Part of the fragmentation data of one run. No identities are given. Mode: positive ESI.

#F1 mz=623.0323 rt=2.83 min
125.966 3
289.932 6
331.944 11
351.952 6
353.947 4
393.964 17
395.960 4
413.971 11
415.966 13
455.984 17
457.979 5
475.990 18
477.986 33
540.004 87
541.007 9
558.015 25
559.019 4
623.031 100

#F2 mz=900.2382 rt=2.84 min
196.023 5
214.035 4
424.089 4
426.090 3
481.296 5
595.096 4
804.239 75
805.246 28
806.237 35
807.241 12
808.231 4
820.239 3
840.219 20
841.225 10
842.212 11
843.222 5
844.220 3
864.151 2
864.262 57
865.265 25
866.259 24
867.262 10
868.252 3
880.265 3
900.240 100

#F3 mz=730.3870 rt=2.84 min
100.083 12
164.085 34
165.069 6
192.083 24
205.068 6
220.080 27
224.147 7
244.082 30
245.084 6
262.094 56
263.097 8
290.093 6
290.127 20
294.122 19
322.119 87
323.120 16
324.091 8
347.188 11
417.196 12
449.223 100
450.227 33
451.197 8
451.227 7
474.293 9
544.302 6
576.326 63
577.331 23
578.333 6

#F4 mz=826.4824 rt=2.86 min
114.064 10
116.044 17
137.107 4
142.062 40
168.081 6
182.045 6
199.126 24
229.139 14
270.194 32
271.198 5
331.138 8
359.135 30
360.138 7
383.284 100
384.288 25
444.191 66
445.195 19
446.192 5
468.339 13
513.274 11
557.277 34
558.280 12
559.281 5
598.335 9
599.336 4
711.416 8
808.472 5
826.481 22

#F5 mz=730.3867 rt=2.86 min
99.016 4
100.083 11
121.038 5
156.080 7
164.086 41
165.088 5
192.083 26
220.080 20
234.096 5
244.082 21
262.094 55
263.099 9
290.092 6
290.127 25
294.122 18
295.128 5
322.119 83
323.121 15
324.089 6
347.190 13
417.198 9
449.224 100
450.228 25
451.193 5
474.291 5
544.298 7
576.326 53
577.331 19

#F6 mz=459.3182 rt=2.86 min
136.051 49
137.033 3
137.055 3
153.080 17
168.081 90
169.084 6
181.059 3
185.109 41
289.178 4
319.188 10
321.206 28
322.210 5
323.223 8
345.211 12
457.298 100

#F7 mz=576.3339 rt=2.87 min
128.081 14
135.056 13
136.053 13
153.081 13
164.086 59
168.081 20
185.110 13
192.083 35
205.069 23
220.081 23
244.082 53
262.094 100
263.100 10
266.171 10
294.125 10
321.206 11
322.117 52
323.122 19
335.118 14
347.188 13
402.293 10
420.799 16
439.116 22
446.284 12
449.226 25
450.227 23
516.329 49
517.335 15

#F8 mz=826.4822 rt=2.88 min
86.066 5
114.065 13
116.043 20
142.062 39
168.081 8
182.045 5
199.126 38
200.130 6
229.139 17
270.192 32
271.197 7
331.139 13
359.136 31
360.139 6
383.284 100
384.289 21
385.290 5
444.191 69
445.194 18
468.337 14
495.265 5
513.275 10
557.278 37
558.281 13
598.331 6
711.414 7
808.470 6
826.480 19

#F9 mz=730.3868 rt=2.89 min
100.083 19
121.037 7
128.081 14
156.078 8
164.085 54
165.090 8
190.066 8
192.084 30
220.080 30
244.082 19
262.094 52
262.132 8
290.127 37
291.132 7
294.121 22
322.119 96
323.122 18
324.092 15
347.188 8
417.198 8
449.224 100
450.227 32
451.198 7
474.297 8
544.298 6
576.328 60
577.332 19
703.273 6

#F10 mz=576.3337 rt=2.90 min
164.085 31
185.107 21
186.093 11
192.085 23
220.082 22
224.143 15
244.083 14
262.093 59
263.052 15
263.094 16
293.156 11
294.124 15
306.187 13
322.118 21
446.282 38
449.219 12
516.326 100
517.320 34

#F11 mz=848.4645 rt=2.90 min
116.042 1
186.042 1
199.125 1
412.164 2
469.298 5
579.261 4
580.265 1
694.331 12
695.333 5
696.325 2
846.461 1
848.463 100

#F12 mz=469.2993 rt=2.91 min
102.060 1
107.017 1
109.072 1
120.075 2
121.041 1
123.016 1
156.078 1
157.087 1
186.088 1
308.165 1
331.190 21
332.193 4
394.204 1
398.247 1
399.233 1
400.238 1
412.256 1
436.216 1
466.246 1
469.300 100

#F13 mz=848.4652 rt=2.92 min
270.196 1
303.142 1
398.305 1
400.272 1
427.178 1
429.183 1
469.301 6
470.302 1
471.313 1
488.224 1
525.810 1
579.262 3
580.267 2
597.285 1
694.325 14
695.335 6
696.329 1
846.488 1
848.464 100

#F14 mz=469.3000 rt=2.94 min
142.063 1
208.062 1
308.158 1
315.161 1
331.191 21
332.195 4
345.204 4
346.217 1
398.235 1
400.253 1
412.262 1
469.300 100

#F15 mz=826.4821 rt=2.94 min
116.044 10
128.082 9
142.062 17
156.079 12
171.128 13
182.044 7
199.126 100
200.129 12
229.138 7
270.193 22
331.139 10
359.134 30
360.137 7
383.284 38
384.287 9
397.299 11
427.180 7
430.174 23
444.191 27
445.191 7
468.340 21
469.342 7
513.273 11
557.279 43
558.282 15
711.415 9
808.470 7
826.482 21

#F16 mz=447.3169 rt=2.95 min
136.051 68
137.055 7
153.080 17
168.081 100
169.084 13
185.109 57
186.113 7
277.178 4
309.206 48
310.209 13
323.222 14

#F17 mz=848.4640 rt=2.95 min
427.181 1
443.160 1
469.300 2
470.169 1
470.303 1
579.262 3
580.271 1
597.266 1
694.327 15
695.331 6
696.325 1
846.460 1
848.465 100

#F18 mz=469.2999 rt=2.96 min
107.018 2
121.077 1
129.028 1
151.014 2
166.012 1
166.046 1
194.044 1
208.063 6
209.066 1
226.075 3
308.164 4
309.168 1
331.190 10
332.193 2
343.193 1
345.206 16
346.211 3
378.197 1
380.191 1
394.198 1
396.196 1
398.206 1
398.240 1
414.258 1
434.181 1
436.224 1
467.282 1
469.300 100

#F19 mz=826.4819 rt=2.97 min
100.083 4
116.043 10
128.081 11
142.063 4
156.079 16
171.128 12
182.043 6
199.126 100
200.129 15
270.192 15
331.140 11
359.135 23
360.136 6
383.285 10
397.299 14
398.300 4
427.181 6
430.175 25
431.178 7
444.191 6
468.340 18
469.341 6
513.278 10
557.278 32
558.281 12
711.418 8
808.472 6
826.478 15

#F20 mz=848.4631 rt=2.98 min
207.085 1
452.153 1
469.298 6
470.164 1
470.301 2
579.260 4
580.262 2
597.276 1
694.327 19
695.329 7
696.330 3
697.333 1
848.464 100

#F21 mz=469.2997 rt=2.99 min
107.019 2
109.073 1
151.014 2
166.011 1
166.047 1
168.081 1
180.065 2
208.061 9
209.066 2
210.056 1
226.074 4
308.165 4
331.190 8
332.192 2
343.192 1
345.206 23
346.208 4
378.194 2
379.199 1
380.191 1
394.193 1
396.204 2
432.184 1
434.182 1
467.283 1
469.299 100

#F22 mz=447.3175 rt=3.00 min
136.051 57
137.054 5
153.080 14
168.081 100
169.084 12
185.109 53
186.112 6
309.206 17
310.210 3
323.223 24
324.226 4
374.260 9
394.189 4

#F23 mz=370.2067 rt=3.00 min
79.022 8
81.038 8
91.024 10
93.040 27
95.055 16
98.031 87
105.041 20
107.057 63
109.073 32
111.052 7
115.004 10
116.044 100
119.058 10
121.075 94
123.091 18
133.077 10
135.092 44
143.039 9
145.077 15
149.108 15
159.095 13
161.110 17
163.090 8
163.127 16
191.159 21
201.144 10
219.157 12
370.206 51

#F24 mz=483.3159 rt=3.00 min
283.250 3
343.190 7
344.192 2
347.221 15
348.226 3
372.243 1
382.246 1
398.234 1
481.301 3
483.316 100

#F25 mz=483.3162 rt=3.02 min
283.251 1
343.190 9
344.194 2
345.199 1
347.222 12
348.224 3
372.243 1
481.300 3
483.315 100

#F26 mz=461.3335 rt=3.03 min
136.051 54
137.055 5
153.079 15
168.081 100
169.084 9
185.109 66
186.112 7
321.207 22
322.209 4
325.238 38
326.243 9

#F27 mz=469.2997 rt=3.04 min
107.019 2
136.050 2
140.025 1
151.014 3
153.037 2
164.032 2
166.048 2
167.053 2
168.081 2
179.052 1
196.059 3
199.129 1
208.062 8
209.065 1
226.074 5
308.163 7
331.189 3
345.207 24
346.209 6
378.193 5
379.197 2
380.188 5
394.191 4
395.196 3
396.199 5
398.198 2
434.186 3
469.300 100

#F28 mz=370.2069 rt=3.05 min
79.022 13
81.038 11
91.024 10
93.040 38
95.055 14
98.031 91
105.041 21
107.057 74
109.073 35
115.004 9
116.044 98
119.059 13
121.075 100
122.078 10
123.091 13
133.076 8
135.092 45
143.039 9
145.078 10
149.110 14
159.094 10
161.111 19
163.091 9
163.126 19
191.161 18
201.146 11
219.158 14
370.206 44

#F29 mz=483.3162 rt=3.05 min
283.251 1
343.190 9
344.194 2
345.204 1
347.223 11
348.225 2
372.246 1
481.298 5
483.316 100

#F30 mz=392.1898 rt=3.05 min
98.030 4
99.014 1
105.041 3
120.016 4
128.083 1
138.029 3
149.000 6
150.002 1
167.035 1
223.048 2
224.047 2
225.028 6
226.027 4
227.024 3
249.062 1
282.040 1
300.050 2
320.249 3
351.153 1
353.195 2
356.223 8
357.234 1
358.229 2
364.241 1
369.161 2
372.174 1
390.186 1
392.189 100

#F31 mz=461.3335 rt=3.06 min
136.051 51
137.055 5
139.087 3
153.080 15
168.081 100
169.084 11
185.109 65
186.112 9
321.207 19
322.209 5
325.239 39
326.241 8
390.190 3
392.186 4

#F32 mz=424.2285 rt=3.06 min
88.045 4
105.041 4
119.059 4
120.075 18
121.076 4
137.072 3
145.078 5
147.057 3
163.090 5
165.069 4
207.084 6
225.097 4
320.248 15
321.252 4
334.265 4
356.227 100
357.230 23
358.225 30
359.228 5
370.243 34
371.248 7
372.240 9
388.253 9
392.202 13
393.207 4
394.201 7
406.222 3
424.226 8

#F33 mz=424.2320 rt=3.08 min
88.045 4
102.062 3
120.075 18
207.084 3
320.248 17
321.252 3
334.266 4
356.227 100
357.230 24
358.224 30
359.228 4
370.243 35
371.247 9
372.241 9
388.254 8
392.204 12
393.209 3
394.202 7
406.221 4
408.218 3
424.229 5

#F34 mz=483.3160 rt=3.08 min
283.251 2
303.184 1
343.190 9
344.193 2
345.206 1
347.222 13
348.226 3
481.300 3
483.316 100

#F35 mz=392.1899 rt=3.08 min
93.041 2
105.041 9
107.055 2
120.016 2
129.052 3
131.061 3
138.983 2
148.052 2
148.999 14
149.108 2
175.011 3
208.017 2
219.158 2
224.049 2
225.028 5
226.029 4
231.052 2
237.029 2
247.073 2
249.065 4
263.147 2
299.053 2
320.248 11
321.251 3
356.227 47
357.228 10
358.222 13
392.190 100

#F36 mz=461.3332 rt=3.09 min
136.051 54
137.054 5
153.080 13
168.081 100
169.085 11
185.109 62
186.111 9
321.207 22
322.209 4
325.238 35
326.242 8

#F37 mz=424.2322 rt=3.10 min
88.045 4
102.063 4
120.075 16
320.249 14
334.266 4
356.227 100
357.230 22
358.225 27
359.227 4
370.243 31
371.247 9
372.241 10
388.254 6
392.204 10
394.201 6
406.222 4
424.227 5

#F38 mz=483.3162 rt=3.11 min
165.069 1
283.252 2
303.184 1
343.191 10
344.191 3
345.205 2
347.223 12
348.225 3
481.299 8
483.316 100

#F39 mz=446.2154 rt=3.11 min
136.053 5
168.081 6
185.109 3
309.205 4
374.259 63
375.264 13
394.190 6
410.237 100
411.241 21
412.235 30

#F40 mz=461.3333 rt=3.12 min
136.051 62
137.054 4
153.080 15
168.081 100
169.084 11
185.110 70
186.113 9
321.207 15
322.212 4
325.239 43
326.243 10

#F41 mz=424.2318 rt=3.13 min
88.045 5
102.062 4
105.041 4
120.075 17
207.084 3
320.249 15
321.254 3
334.264 5
356.227 100
357.230 23
358.225 27
359.228 4
370.243 33
371.247 8
372.241 9
388.254 6
392.204 10
394.201 7
406.220 4

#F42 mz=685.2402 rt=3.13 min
197.060 6
227.074 8
229.088 7
353.201 8
392.189 8
395.197 11
415.203 25
416.206 6
463.262 6
541.311 11
547.286 8
559.322 84
560.325 29
603.314 69
604.318 27
605.321 6
621.240 100
622.242 36
623.239 85
624.240 32
625.247 6
639.251 45
640.252 16
641.248 44
642.251 13
647.180 6
683.240 12
685.239 11

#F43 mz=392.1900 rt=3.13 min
98.030 2
105.040 4
120.015 2
125.032 2
131.061 3
138.028 2
148.054 1
148.999 11
167.014 1
167.032 2
175.009 1
183.027 1
211.045 1
213.039 2
223.047 2
225.031 3
226.026 2
227.025 2
229.064 2
231.054 6
320.251 4
321.251 3
335.183 2
356.227 20
357.229 5
358.225 6
369.163 4
392.190 100

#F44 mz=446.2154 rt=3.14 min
136.051 3
168.081 3
374.259 62
375.263 13
394.189 5
410.237 100
411.241 22
412.235 29
413.237 4
444.303 4

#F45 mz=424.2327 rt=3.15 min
88.045 6
102.062 5
120.076 18
320.249 14
321.252 3
334.265 4
356.227 100
357.231 23
358.225 26
359.229 5
370.243 36
371.248 8
372.241 9
388.255 7
392.204 10
394.203 6
406.221 4
424.231 4

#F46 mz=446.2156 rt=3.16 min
168.081 5
374.259 71
375.264 15
394.192 6
410.237 100
411.240 24
412.235 32
413.235 4

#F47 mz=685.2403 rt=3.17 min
197.060 6
229.089 5
353.202 6
371.210 6
395.199 12
397.189 5
415.205 17
416.207 5
463.261 6
541.312 12
542.317 4
547.288 7
559.323 76
560.326 23
561.328 6
603.313 69
604.321 22
605.317 4
621.239 100
622.242 34
623.238 87
624.241 28
639.250 43
640.252 15
641.248 39
642.250 13
683.239 10
685.237 11

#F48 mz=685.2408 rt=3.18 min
197.061 6
227.073 6
229.089 6
299.152 4
353.199 7
371.211 6
395.198 16
415.203 20
416.204 6
541.311 12
547.285 9
559.323 78
560.326 30
561.329 6
603.314 72
604.318 21
605.318 4
621.240 100
622.244 28
623.237 80
624.242 27
625.246 8
639.250 43
640.253 15
641.248 43
642.252 16
683.240 10
685.237 11

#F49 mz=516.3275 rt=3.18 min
109.036 2
153.032 4
159.060 1
276.179 1
320.246 1
350.259 1
370.266 2
386.222 1
388.239 23
389.244 5
390.255 2
391.204 1
396.244 1
414.257 2
420.202 1
428.275 3
429.275 1
446.288 3
447.286 1
480.326 1
514.316 2
516.328 100

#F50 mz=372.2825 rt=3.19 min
81.038 6
93.039 5
95.056 11
98.030 11
105.041 100
106.046 6
107.056 11
109.074 5
116.044 7
121.075 7
122.071 20
135.092 5
137.072 4
145.080 4
148.053 7

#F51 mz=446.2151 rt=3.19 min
123.016 16
133.075 4
136.051 20
141.026 8
168.080 22
169.083 7
182.045 5
184.076 5
185.108 8
229.057 7
247.072 7
272.184 4
308.168 11
309.207 12
310.159 6
358.209 5
372.242 48
373.246 11
374.259 62
375.266 12
384.257 6
394.189 18
408.222 100
409.226 28
410.236 95
411.232 21
412.233 25
430.171 8

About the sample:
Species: Moorena bouillonii
Instrument: impact HD
Run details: extract: dichloromethane-methanol (2:1); material: cyanobacterial biomass; latitude and longitude as deposited: 13.44 N, 144.64 E; shrimp association: shrimp; setting: Guam
Data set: Moorena bouillonii extracts
